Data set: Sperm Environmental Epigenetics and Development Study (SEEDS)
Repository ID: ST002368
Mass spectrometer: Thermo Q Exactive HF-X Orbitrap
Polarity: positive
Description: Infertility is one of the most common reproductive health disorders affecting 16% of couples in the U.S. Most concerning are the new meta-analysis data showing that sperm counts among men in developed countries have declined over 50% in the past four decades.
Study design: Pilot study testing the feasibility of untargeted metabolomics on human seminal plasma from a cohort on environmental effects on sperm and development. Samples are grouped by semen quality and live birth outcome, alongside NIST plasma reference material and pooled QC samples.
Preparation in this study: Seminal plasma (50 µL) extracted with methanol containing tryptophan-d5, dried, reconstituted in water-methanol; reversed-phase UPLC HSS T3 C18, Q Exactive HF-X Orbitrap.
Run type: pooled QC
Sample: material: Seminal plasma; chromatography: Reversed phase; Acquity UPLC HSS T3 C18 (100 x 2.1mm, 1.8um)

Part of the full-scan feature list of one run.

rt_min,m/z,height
14.19,365.136,1.2e7
14.19,163.075,5.1e6
14.19,243.136,4.1e6
14.19,161.096,3.2e6
14.19,289.177,2.1e6
14.19,344.316,1.5e6
14.19,195.102,1.2e6
14.19,159.117,1.2e6
14.19,249.185,1.2e6
14.21,168.980,2.2e7
14.21,255.193,4.2e6
14.21,165.061,2.3e6
14.21,317.211,1.6e6
14.21,335.220,9.6e5
14.21,171.010,8.4e5
14.21,152.009,8.3e5
14.26,339.251,8.3e6
14.26,369.261,1.1e6
14.29,149.023,7.5e6
14.32,313.143,2.3e7
14.32,134.118,2.2e7
14.32,163.039,1.9e7
14.32,181.050,1.9e7
14.32,342.337,7.0e6
14.34,132.958,1.1e7
14.34,291.229,2.2e6
14.34,291.193,1.3e6
14.37,122.975,1.1e7
14.37,217.016,1.3e6
14.37,351.091,9.7e5
14.37,150.008,9.4e5
14.40,205.086,3.3e6
14.40,164.042,3.3e6
14.40,121.029,2.2e6
14.40,363.111,1.9e6
14.40,75.284,1.7e6
14.40,281.172,1.2e6
14.40,379.084,1.2e6
14.40,195.065,1.1e6
14.42,134.118,2.3e7
14.42,163.988,1.5e7
14.42,133.035,7.7e6
14.42,196.014,1.1e6
14.50,219.174,5.9e6
14.53,134.118,2.5e7
14.53,151.005,2.2e7
14.53,339.250,1.9e7
14.53,129.030,1.1e7
14.53,293.209,6.2e6
14.53,313.274,4.7e6
14.53,281.247,3.0e6
14.53,285.242,1.4e6
14.53,138.984,1.3e6
14.55,289.177,2.4e6
14.55,123.099,9.7e5
14.58,120.980,2.5e7
14.63,413.266,9.9e6
14.66,134.118,2.3e7
14.66,132.958,1.0e7
14.68,122.975,1.2e7
14.68,83.060,1.1e7
14.68,154.956,4.9e6
14.68,295.224,3.7e6
14.68,153.959,1.8e6
14.68,185.985,8.8e5
14.71,255.232,1.2e6
14.74,151.005,2.1e7
14.76,153.006,6.8e6
14.76,411.094,4.0e6
14.79,269.208,3.1e6
14.79,279.232,1.7e6
14.84,317.209,7.6e6
14.87,344.316,2.0e6
14.90,370.368,3.8e6
14.92,121.065,2.6e6
14.95,134.118,2.5e7
14.95,168.980,2.4e7
14.95,199.011,1.2e7
14.95,122.975,1.2e7
14.95,129.030,1.1e7
14.95,132.958,1.0e7
14.95,439.222,2.1e6
14.95,417.240,1.7e6
14.95,293.209,1.6e6
14.97,156.953,1.5e6
14.97,117.982,1.2e6
15.00,73.065,1.3e7
15.03,199.169,9.3e6
15.03,111.117,8.0e6
15.05,397.292,9.8e6
15.05,91.054,6.9e6
15.05,135.117,5.5e6
15.05,105.070,5.5e6
15.05,175.148,5.0e6
15.05,147.117,4.9e6
15.05,161.133,4.8e6
15.05,119.086,4.3e6
15.05,107.086,3.7e6
15.05,149.133,3.6e6
15.05,121.101,3.5e6
